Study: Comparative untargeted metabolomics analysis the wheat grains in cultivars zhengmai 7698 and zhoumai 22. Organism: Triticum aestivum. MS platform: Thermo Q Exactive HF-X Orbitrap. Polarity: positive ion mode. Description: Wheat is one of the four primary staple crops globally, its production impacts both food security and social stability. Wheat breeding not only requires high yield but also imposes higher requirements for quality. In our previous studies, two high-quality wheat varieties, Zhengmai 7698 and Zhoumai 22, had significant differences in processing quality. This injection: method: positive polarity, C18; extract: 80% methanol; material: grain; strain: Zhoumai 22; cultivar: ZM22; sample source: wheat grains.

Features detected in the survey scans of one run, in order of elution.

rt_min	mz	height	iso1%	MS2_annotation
0.52	164.9846	1.6e9	-
0.52	262.9165	1.4e8	5
0.52	230.8904	3.8e7	-
0.53	116.9862	3.2e8	2
0.53	149.0123	2.9e8	4
0.53	134.9966	7.4e7	-
0.54	221.1289	3.3e7	14
0.55	282.2795	3.7e7	20
0.57	163.9768	6.2e7	4
0.92	149.9611	3.0e7	-
0.98	149.9611	3.1e7	-
1.03	149.9611	3.2e7	2
1.06	149.9611	3.1e7	2
1.11	133.0346	8.4e7	3
1.11	101.0088	6.9e7	15
1.11	132.9982	5.4e7	-
1.11	147.0502	4.7e7	4
1.11	127.0242	4.6e7	12
1.11	105.0036	3.7e7	-
1.11	147.0139	3.1e7	3
1.13	119.0191	2.1e8	2
1.13	145.0346	2.1e8	3
1.13	218.9837	1.3e8	25
1.13	159.0503	8.1e7	3
1.13	232.9994	6.0e7	25
1.13	120.0200	3.2e7	10
1.14	133.0346	9.7e7	3
1.16	127.1231	4.9e7	17
1.19	147.1128	7.0e7	7
1.19	130.0864	4.5e7	7
1.20	127.1231	1.0e8	-
1.20	320.8663	3.9e7	15
1.22	542.7313	1.7e8	7
1.22	274.8734	4.2e7	4
1.22	526.7576	4.0e7	6
1.23	290.8471	4.0e8	4
1.23	122.9247	2.0e8	1
1.23	206.8860	1.2e8	3
1.23	458.7699	1.1e8	5
1.23	374.8087	3.9e7	5
1.24	251.0308	1.5e8	6
1.25	213.0751	8.7e7	7
1.25	292.9341	3.5e7	-
1.25	280.8187	3.0e7	-
1.26	175.1191	7.9e8	7	Arginine, C6H14N4O2 [M+H]+
1.26	381.0791	5.9e8	14
1.26	208.9727	2.7e8	4
1.26	189.1599	2.6e8	10	C9H21N2O2+
1.26	112.8961	7.7e7	-
1.26	378.9822	4.3e7	9
1.26	236.0799	3.4e7	-
1.27	171.0168	1.2e8	5
1.27	212.8521	7.6e7	-
1.27	198.1240	4.7e7	-
1.27	156.0769	3.2e7	8
1.28	133.0608	2.8e8	5
1.28	174.8962	3.6e7	-
1.29	147.0764	8.1e7	6
1.30	148.0604	5.6e7	-
1.30	222.0294	5.1e7	5
1.30	134.0449	5.0e7	5
1.31	296.0658	4.0e8	9	C8H20NO6P [M+K]+
1.31	184.0735	2.7e8	5
1.31	309.0583	4.4e7	10
1.32	258.1100	1.3e9	9
1.32	104.1073	8.5e8	8	C5H14NO+
1.32	130.0500	1.4e8	6
1.32	221.0424	4.5e7	-
1.32	219.0268	3.7e7	7
1.32	280.0922	3.4e7	7	C8H20NO6P [M+Na]+
1.32	189.1348	3.3e7	-
1.33	148.0604	3.0e8	5
1.33	221.1861	1.7e8	11
1.33	184.0640	1.3e8	5
1.33	222.0199	9.6e7	5
1.34	375.1891	3.7e7	15
1.34	156.0421	3.2e8	6
1.34	273.1211	1.2e8	12
1.34	140.0683	3.9e7	-
1.35	118.0862	1.9e10	0
1.35	119.0897	1.0e9	3
1.35	257.1472	4.1e7	11	C10H22N2NaO4+
1.35	455.1161	7.8e7	14
1.35	352.2443	4.7e7	16
1.36	132.1020	5.8e7	8
1.36	235.1650	1.3e9	11
1.36	652.2293	5.6e7	26
1.36	159.0513	3.8e7	-
1.37	118.0612	4.0e7	-
1.38	543.1318	6.2e8	20
1.38	381.0791	4.3e8	14
1.38	432.1713	3.0e7	15
1.38	637.2298	3.0e7	-
1.38	705.1847	1.2e8	26
1.38	118.1115	3.8e7	-
1.38	525.1216	3.5e7	25	C21H26NaO14+
1.38	266.1234	3.0e7	18
1.40	138.0549	4.1e8	8
1.40	189.1235	1.3e8	8	C8H17N2O3+
1.40	363.0687	8.5e7	13
1.40	129.0660	4.1e7	-
1.40	348.0703	1.1e8	11
1.40	136.0618	8.9e7	6
1.40	176.0919	6.9e7	8
1.40	465.2079	5.0e7	23
1.40	238.0922	4.7e7	10	C8H16NO7+
1.40	191.1028	4.2e7	10
1.40	162.1126	4.2e7	8
1.40	109.0287	3.6e7	8
1.40	124.0395	3.1e7	-
1.41	146.0923	3.2e8	5
1.41	127.0391	1.9e8	7
1.41	116.0709	1.7e8	6
1.41	263.1715	9.3e7	11
1.41	144.1019	9.0e7	8
1.41	268.1040	8.0e7	10
1.41	145.0496	7.8e7	8
1.41	332.1340	4.2e7	15	C14H22NO8+
1.41	665.1689	3.7e7	29
1.41	205.1185	3.6e7	10
1.42	308.0908	4.3e8	11
1.42	229.1546	3.9e8	12
1.42	325.1129	1.0e8	13
1.42	152.0567	6.8e7	5
1.42	113.0348	3.9e7	6
1.42	130.0864	3.5e7	8
1.43	241.1547	1.6e8	13	C12H21N2O3+
1.46	622.2551	9.4e7	26
1.46	277.2122	3.5e7	15
1.47	160.1332	3.6e8	10	C8H18NO2+
1.47	460.2023	9.8e7	19	C17H34NO13+
1.51	522.2030	4.5e7	20
1.51	360.1500	3.7e7	14
1.53	527.1581	3.1e8	20
1.53	365.1052	2.2e8	13
1.53	689.2110	5.2e7	25
1.53	443.1234	3.7e7	-
1.53	524.1500	3.0e7	41
1.57	150.0584	3.6e7	6
1.57	136.0758	3.6e7	9
1.57	396.0350	3.4e7	17
1.58	182.0814	6.8e7	10	C9H12NO3+
1.58	275.9928	4.1e7	-
1.77	348.0704	3.1e7	12
1.78	136.0618	4.2e7	-
1.81	136.0618	4.5e7	5
1.87	689.2110	5.7e7	28
1.88	124.0395	7.2e7	-
1.91	146.0923	3.7e8	0
2.00	308.0908	3.3e8	12
2.07	150.0584	4.4e7	-
2.13	150.0584	5.2e7	6
2.19	230.1582	3.7e7	6
2.23	215.0164	7.3e7	8
2.27	160.1332	3.3e8	9	C8H18NO2+
2.37	130.0500	4.1e7	6
2.44	332.1341	3.8e7	15
2.63	163.9767	9.7e7	3
2.63	149.9611	4.5e7	2
2.89	182.0814	5.2e7	10	C9H12NO3+
3.20	136.0618	3.0e7	-
3.31	136.0618	3.4e7	-
3.37	136.0618	3.9e7	-
3.41	136.0618	4.5e7	-
3.44	132.1020	2.0e8	7
3.50	268.1040	1.3e8	11
3.52	136.0618	5.7e7	6
4.61	152.0568	6.1e7	6
4.70	174.1491	3.7e7	10	C9H20NO2+
4.75	437.1630	3.4e7	16
4.76	649.1945	3.9e8	28
4.76	644.2396	1.4e8	29	C25H42NO18+
4.76	333.0836	6.5e7	28
4.76	267.0863	5.3e7	14	C13H15O6+
4.76	207.0654	3.9e7	12	C11H11O4+
4.80	487.1422	5.9e7	21
4.80	679.2055	5.7e7	29
4.85	219.1276	3.5e7	8
4.86	130.1591	3.9e7	9
4.87	374.1081	1.1e8	17
4.89	301.1259	4.9e7	14
4.90	127.0503	6.0e7	6
4.90	265.0796	5.1e7	11
4.91	140.0682	5.7e7	-
4.91	319.1001	3.3e7	13	C11H20NaO9+
4.92	118.0865	7.2e7	-
4.97	120.0809	6.2e8	-
4.97	355.0999	3.8e7	14
5.00	120.0809	8.1e8	9
5.00	166.0863	7.5e8	11
5.02	345.1306	6.7e7	15
5.02	474.1733	4.6e7	22
5.05	404.1528	4.7e7	17
5.06	220.1181	1.8e8	10
5.06	140.0682	5.6e7	6
5.07	242.0999	2.1e8	10
5.07	525.3074	1.0e8	32
5.12	146.0601	3.9e7	10
5.13	539.3226	2.9e8	34	C30H43N4O5+
5.13	273.1347	4.7e7	15
